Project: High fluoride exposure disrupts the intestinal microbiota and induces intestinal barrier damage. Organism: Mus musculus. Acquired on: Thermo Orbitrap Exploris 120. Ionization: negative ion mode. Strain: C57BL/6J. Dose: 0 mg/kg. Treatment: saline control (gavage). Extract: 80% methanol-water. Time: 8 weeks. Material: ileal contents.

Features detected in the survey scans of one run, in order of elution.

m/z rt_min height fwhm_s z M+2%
561.3272 5.83 1.0e6 2 1 -
524.3350 5.83 9.7e5 4 1 -
440.2797 5.83 8.9e5 2 1 -
464.2788 5.83 5.0e5 2 - -
537.3264 5.83 4.6e5 3 - -
493.3000 5.84 4.8e5 2 - -
625.3430 5.84 9.1e5 2 1 -
199.8506 5.85 5.6e5 18 - -
526.3506 5.85 1.4e6 3 1 -
393.1943 5.85 9.0e5 2 1 -
499.3057 5.86 3.0e6 2 1 -
457.2106 5.86 2.7e6 2 1 12
447.1822 5.86 1.1e6 2 1 46
553.2259 5.86 8.0e5 2 1 -
536.0700 5.86 7.2e5 2 1 89
529.1408 5.86 5.3e5 2 1 -
574.0437 5.86 5.2e5 2 1 35
620.3363 5.86 6.5e5 2 1 -
293.2116 5.87 1.2e6 5 1 -
428.1738 5.87 6.0e5 3 1 -
328.2486 5.87 2.8e6 3 1 -
334.2380 5.87 4.5e5 3 - -
117.9284 5.88 3.1e6 2 - -
408.2735 5.88 7.4e5 2 1 -
331.2039 5.88 5.4e5 4 - -
316.7783 5.88 5.0e5 22 - -
366.2641 5.89 9.0e5 3 1 -
356.2353 5.89 6.9e5 2 1 -
313.2741 5.89 5.3e5 7 - -
91.0035 5.90 2.0e6 3 - -
504.3086 5.90 7.7e5 3 - -
485.3263 5.91 1.8e6 3 1 8
566.2172 5.91 9.1e5 3 1 10
343.2270 5.91 8.8e5 2 1 -
465.2855 5.91 7.0e5 3 - -
385.2738 5.91 4.5e5 2 1 -
505.2997 5.91 1.0e6 2 1 -
675.5195 5.91 7.4e5 23 - -
414.2640 5.91 5.5e5 2 1 -
501.3215 5.91 4.8e5 3 1 -
462.2981 5.92 1.6e6 3 1 -
377.2688 5.93 3.5e6 2 1 5
314.1391 5.93 9.0e5 3 1 -
486.2855 5.93 4.5e5 26 - -
592.3611 5.93 2.1e6 3 1 -
173.9258 5.93 6.3e5 12 - -
190.9281 5.94 8.3e5 22 - -
544.3167 5.95 5.3e5 4 1 32
475.3264 5.95 1.3e6 2 1 -
626.2757 5.95 1.0e6 3 1 11
390.2640 5.95 9.4e5 2 1 -
654.2703 5.95 6.1e5 3 1 15
416.2798 5.95 5.0e5 2 1 -
112.9854 5.96 1.2e6 28 - -
466.1894 5.96 7.7e5 3 1 -
579.3893 5.96 7.3e5 4 1 -
375.2531 5.96 7.1e5 3 1 -
399.2532 5.96 2.3e6 3 1 -
450.2676 5.96 1.9e6 3 1 -
407.2793 5.96 7.9e5 12 1 -
485.2820 5.97 1.4e6 31 - -
473.3264 5.97 6.4e5 3 1 -
91.0035 5.97 1.7e6 42 - -
98.9390 5.98 2.3e6 3 - -
496.2670 5.98 1.4e6 12 - -
201.8017 5.99 1.7e6 22 - -
193.8152 5.99 9.5e5 19 - -
552.3663 5.99 8.2e5 4 1 -
369.2750 5.99 1.0e6 2 1 -
521.4931 5.99 7.6e5 31 - -
577.3736 5.99 4.4e5 2 1 -
100.9363 6.00 1.1e6 2 - -
337.1105 6.00 5.1e5 2 - -
116.9317 6.00 5.0e5 1 - -
277.7696 6.00 5.0e5 23 - -
117.9285 6.00 3.6e6 8 - -
99.9256 6.00 6.1e5 25 - -
207.8364 6.00 5.0e5 6 - -
98.9390 6.00 3.0e6 7 - -
441.3004 6.00 6.8e5 2 1 -
194.9055 6.00 5.6e5 13 - -
518.1418 6.01 2.4e6 5 1 89
490.2956 6.01 1.5e6 2 1 -
621.3635 6.01 6.9e5 3 1 -
128.0099 6.01 2.5e6 29 - -
557.1508 6.01 1.0e6 4 - -
432.2781 6.01 9.9e5 2 1 -
205.8393 6.01 5.3e5 6 - -
522.1355 6.02 6.7e5 5 - -
192.9285 6.02 5.0e5 22 - -
505.3008 6.02 2.1e6 3 1 -
395.1522 6.02 1.2e6 3 1 -
458.2278 6.03 1.4e6 4 1 -
507.3162 6.03 4.9e5 4 - -
217.8535 6.04 9.0e5 27 - -
214.8589 6.04 4.8e5 23 - -
576.2026 6.04 1.1e6 24 - -
257.2118 6.04 1.1e6 2 1 -
591.4623 6.04 6.1e5 15 - -
537.3269 6.05 1.5e6 3 1 7
802.5598 6.05 4.6e5 20 - -
593.3686 6.05 1.9e6 3 1 9
234.8195 6.05 1.5e6 10 - -
466.2932 6.05 1.2e6 1 - -
236.8166 6.05 5.3e5 13 - -
457.3315 6.06 1.2e6 2 1 -
467.2971 6.06 1.2e6 2 - -
342.2641 6.06 3.3e6 3 1 4
369.1730 6.06 6.9e5 6 1 -
477.2811 6.07 1.6e6 22 - -
395.2285 6.07 8.9e5 2 1 -
323.1710 6.07 6.7e5 2 - -
384.2746 6.07 6.5e5 2 - -
404.2786 6.07 5.1e5 2 1 -
542.2207 6.07 1.3e6 2 1 13
250.1444 6.07 1.3e6 2 1 -
347.1705 6.07 1.3e6 3 1 9
349.2227 6.07 7.2e5 2 1 -
384.2537 6.07 7.0e5 2 1 -
510.2850 6.07 4.8e5 3 - -
478.2708 6.08 4.8e5 2 1 55
409.3064 6.08 4.7e5 3 1 -
626.2393 6.08 4.4e5 4 - -
380.2798 6.08 1.5e6 2 1 -
548.2964 6.08 4.8e5 3 1 -
580.2341 6.08 2.0e6 3 1 -
295.2273 6.08 1.6e6 3 1 -
403.2847 6.09 6.4e5 4 - -
545.3323 6.10 5.0e5 2 1 -
249.1492 6.10 6.2e5 3 1 -
416.2799 6.10 5.2e5 2 1 -
391.2845 6.12 8.0e5 2 1 -
395.2908 6.12 7.0e5 2 1 -
335.2354 6.12 5.3e5 2 - -
117.9285 6.12 2.7e6 1 - -
399.1836 6.12 1.4e6 2 1 -
360.2535 6.12 1.2e6 2 1 -
489.3214 6.12 5.8e5 2 1 -
727.4112 6.13 1.3e6 3 1 10
443.3159 6.13 4.5e5 3 1 -
640.2914 6.13 1.1e6 4 1 12
668.2866 6.13 6.8e5 4 1 14
558.3324 6.13 5.4e5 4 - -
453.3006 6.14 3.6e6 2 1 -
499.3059 6.14 2.4e6 2 1 8
445.2951 6.15 4.5e5 3 1 -
336.2539 6.15 3.5e6 2 1 4
583.4566 6.15 2.0e6 3 1 10
436.1789 6.15 6.5e5 2 1 -
697.4886 6.15 7.2e5 2 1 -
200.8585 6.16 1.6e6 22 - -
312.8356 6.16 8.4e5 14 1 -
455.3163 6.16 9.5e5 2 1 -
117.9284 6.17 3.1e6 10 - -
375.1262 6.18 4.8e5 2 1 -
422.1995 6.19 1.8e6 2 1 -
402.2311 6.19 8.8e5 37 - -
479.3372 6.19 7.3e5 3 - -
385.2700 6.19 6.5e5 2 1 -
440.2103 6.19 4.8e5 3 1 -
788.5858 6.19 4.6e5 3 1 21
577.2053 6.19 4.4e5 17 - -
803.5914 6.19 2.0e6 2 1 15
628.2394 6.19 5.7e5 4 1 -
620.2269 6.19 4.4e5 5 - -
578.2397 6.20 6.3e5 4 1 -
439.2513 6.20 6.0e5 8 1 -
549.3000 6.20 5.9e5 4 1 -
626.2391 6.21 1.5e6 4 1 -
983.6072 6.21 5.4e5 3 1 24
548.2962 6.22 2.2e6 4 - -
607.3842 6.22 1.5e6 2 1 -
471.3473 6.22 9.1e5 3 1 -
397.1679 6.22 9.0e5 2 1 -
257.2118 6.23 4.5e5 3 - -
295.2273 6.23 1.6e6 2 1 -
374.2690 6.24 5.5e5 2 1 -
597.3126 6.26 9.4e5 17 - -
559.3357 6.27 8.0e5 7 - -
450.1940 6.27 5.4e5 3 1 -
350.2691 6.28 2.4e6 2 1 -
367.2269 6.28 1.1e6 2 1 -
668.2861 6.28 3.6e6 7 1 13
558.3323 6.28 2.6e6 7 - -
508.3390 6.28 5.4e5 4 - -
368.2797 6.29 1.1e6 3 1 -
100.9293 6.29 4.5e5 7 - -
651.3726 6.30 1.2e6 8 1 10
469.3314 6.30 8.5e5 3 1 -
595.3841 6.30 7.2e5 4 1 8
636.3482 6.30 1.2e6 9 - -
371.1521 6.30 9.2e5 3 1 -
560.3294 6.30 8.8e5 7 1 -
794.5898 6.30 4.6e5 2 1 -
506.3244 6.31 7.1e5 5 1 -
448.2848 6.32 6.4e5 2 1 -
405.3000 6.33 2.1e6 2 1 5
477.3421 6.33 1.6e6 3 1 -
467.3138 6.34 6.5e5 5 1 -
424.2845 6.35 1.0e6 3 1 -
